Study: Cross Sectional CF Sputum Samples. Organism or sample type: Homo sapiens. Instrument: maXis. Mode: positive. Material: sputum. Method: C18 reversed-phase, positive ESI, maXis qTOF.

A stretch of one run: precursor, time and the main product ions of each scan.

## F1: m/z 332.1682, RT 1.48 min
# ++++ over 70%
149.032
# +++ 30 to 70%
105.000
# ++ 10 to 30%
106.004, 113.063, 124.997, 130.000, 130.032, 137.027, 150.035
# + up to 10%
110.036, 128.041, 140.030, 152.027, 173.042, 188.050, 188.086, 210.088, 296.159

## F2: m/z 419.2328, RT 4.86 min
# ++++ over 70%
419.231
# ++ 10 to 30%
84.042, 119.055, 121.085, 157.079, 169.827, 199.089, 207.872, 254.093, 266.950, 314.108, 326.148, 339.208, 346.134
# + up to 10%
108.006, 269.105, 324.226, 344.199

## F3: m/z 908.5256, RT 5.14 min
# ++++ over 70%
184.050, 494.319
# +++ 30 to 70%
495.320
# ++ 10 to 30%
437.186, 496.322, 516.299
# + up to 10%
135.178, 166.058, 185.052, 185.900, 311.242, 431.212, 437.147, 457.222, 490.284, 516.401, 517.302, 540.305

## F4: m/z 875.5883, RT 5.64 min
# ++++ over 70%
438.292
# +++ 30 to 70%
439.293
# ++ 10 to 30%
266.268
# + up to 10%
184.055, 198.032, 284.278, 285.283, 364.252, 365.272, 395.247, 420.278, 421.283, 422.303, 440.299, 485.259, 522.354, 544.327, 545.328

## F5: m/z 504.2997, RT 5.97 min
# ++++ over 70%
461.256
# +++ 30 to 70%
341.293
# ++ 10 to 30%
120.934, 194.979, 342.294, 367.311, 381.287, 443.246, 462.261
# + up to 10%
93.033, 104.073, 135.088, 145.972, 173.003, 343.299, 444.249, 463.263, 504.295

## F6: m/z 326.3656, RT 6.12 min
# ++++ over 70%
326.364
# +++ 30 to 70%
186.199
# ++ 10 to 30%
187.202
# + up to 10%
46.056, 85.033, 91.016, 121.072, 123.082, 184.184, 207.053, 218.058, 225.060, 227.116, 230.119, 240.096, 284.269, 299.054, 310.331

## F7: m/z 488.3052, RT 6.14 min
# ++++ over 70%
176.969, 445.259
# +++ 30 to 70%
446.264
# ++ 10 to 30%
194.984, 226.233, 244.245, 365.286, 427.245, 447.275, 488.298
# + up to 10%
120.935, 133.035, 190.941, 193.065, 275.023, 290.917, 445.520, 486.275

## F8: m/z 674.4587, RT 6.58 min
# ++++ over 70%
184.051
# +++ 30 to 70%
267.106, 323.170, 471.225
# ++ 10 to 30%
150.042, 268.110, 325.183, 349.199, 350.207, 379.230, 415.199, 433.185, 489.238, 489.374, 527.303, 528.300, 613.339, 614.340

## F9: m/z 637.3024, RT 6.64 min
# ++++ over 70%
581.240
# +++ 30 to 70%
393.077, 525.173
# ++ 10 to 30%
337.011, 394.078, 526.180, 581.343, 582.241, 637.304
# + up to 10%
83.014, 147.087, 184.051, 185.055, 189.143, 239.028, 469.112, 526.232, 583.243

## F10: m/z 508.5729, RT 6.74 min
# ++++ over 70%
508.571
# + up to 10%
102.021, 123.082, 129.020, 184.048, 195.070, 214.104, 238.169, 256.248, 256.283, 270.297, 283.307, 284.279, 284.322, 285.282, 377.290, 482.988, 506.584

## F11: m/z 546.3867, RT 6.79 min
# ++++ over 70%
374.367, 375.370
# +++ 30 to 70%
392.374, 472.346
# ++ 10 to 30%
98.950, 109.068, 120.059, 154.983, 228.190, 228.981, 263.108, 276.254, 306.122, 393.385, 500.313, 501.316, 528.367, 546.383

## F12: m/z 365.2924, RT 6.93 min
# ++++ over 70%
109.046, 148.994, 281.176, 365.294
# +++ 30 to 70%
110.061, 151.092, 167.061, 190.872, 194.163, 229.101, 243.103, 268.293, 282.161, 291.117, 297.320, 305.138, 308.209, 345.313

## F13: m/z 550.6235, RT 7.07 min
# ++++ over 70%
550.624
# + up to 10%
80.013, 80.909, 173.056, 177.065, 266.028, 270.261, 270.293, 285.285, 309.268, 379.223, 390.187, 404.852, 508.533, 534.552, 548.422, 548.572, 548.618

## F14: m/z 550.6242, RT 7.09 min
# ++++ over 70%
550.623
# + up to 10%
97.042, 104.072, 109.071, 120.054, 143.032, 149.029, 210.140, 225.060, 264.257, 269.251, 309.270, 310.283, 316.190, 530.986, 534.547, 534.615, 548.609

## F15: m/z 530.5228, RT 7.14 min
# ++++ over 70%
530.524
# +++ 30 to 70%
116.959, 134.991, 147.047, 148.995, 229.143, 241.071, 270.270, 272.258, 283.246, 284.247, 293.142, 341.196, 341.315, 394.388, 417.206, 429.220, 528.550

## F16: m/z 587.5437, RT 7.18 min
# ++++ over 70%
587.544
# ++ 10 to 30%
104.074, 144.049, 527.340
# + up to 10%
91.017, 105.077, 129.045, 262.234, 284.250, 298.291, 305.278, 452.429, 490.185, 495.171, 521.368, 552.552, 571.416, 584.578

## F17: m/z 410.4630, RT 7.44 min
# ++++ over 70%
410.463
# + up to 10%
161.102, 186.197, 202.060, 214.230, 216.798, 230.116, 242.262, 243.261, 253.887, 265.063, 270.080, 308.314, 320.247, 324.194, 366.395, 392.818, 395.403

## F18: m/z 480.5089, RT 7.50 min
# ++++ over 70%
480.506
# ++ 10 to 30%
256.247
# + up to 10%
95.049, 107.938, 123.009, 149.000, 167.046, 177.090, 228.210, 229.209, 242.268, 262.243, 284.283, 293.296, 295.243, 379.417, 421.002, 454.283

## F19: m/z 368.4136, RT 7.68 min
# ++++ over 70%
368.415
# ++ 10 to 30%
83.023, 186.138, 253.776, 324.307
# + up to 10%
56.906, 145.072, 148.093, 149.007, 177.120, 189.986, 199.117, 247.012, 256.876, 265.130, 313.171, 324.337, 324.369

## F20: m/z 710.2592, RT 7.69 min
# ++++ over 70%
667.234
# +++ 30 to 70%
184.049, 669.234, 670.229
# ++ 10 to 30%
57.907, 126.107, 185.052, 317.032, 433.114, 551.323, 553.332, 667.293, 668.236, 669.347, 671.238, 685.235, 686.240, 708.258

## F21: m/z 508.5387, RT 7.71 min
# ++++ over 70%
508.543
# ++ 10 to 30%
140.129, 228.103, 257.249, 284.278, 479.382, 492.543
# + up to 10%
49.042, 225.925, 262.235, 264.076, 270.260, 282.257, 337.182, 376.197, 452.674, 468.850, 480.501
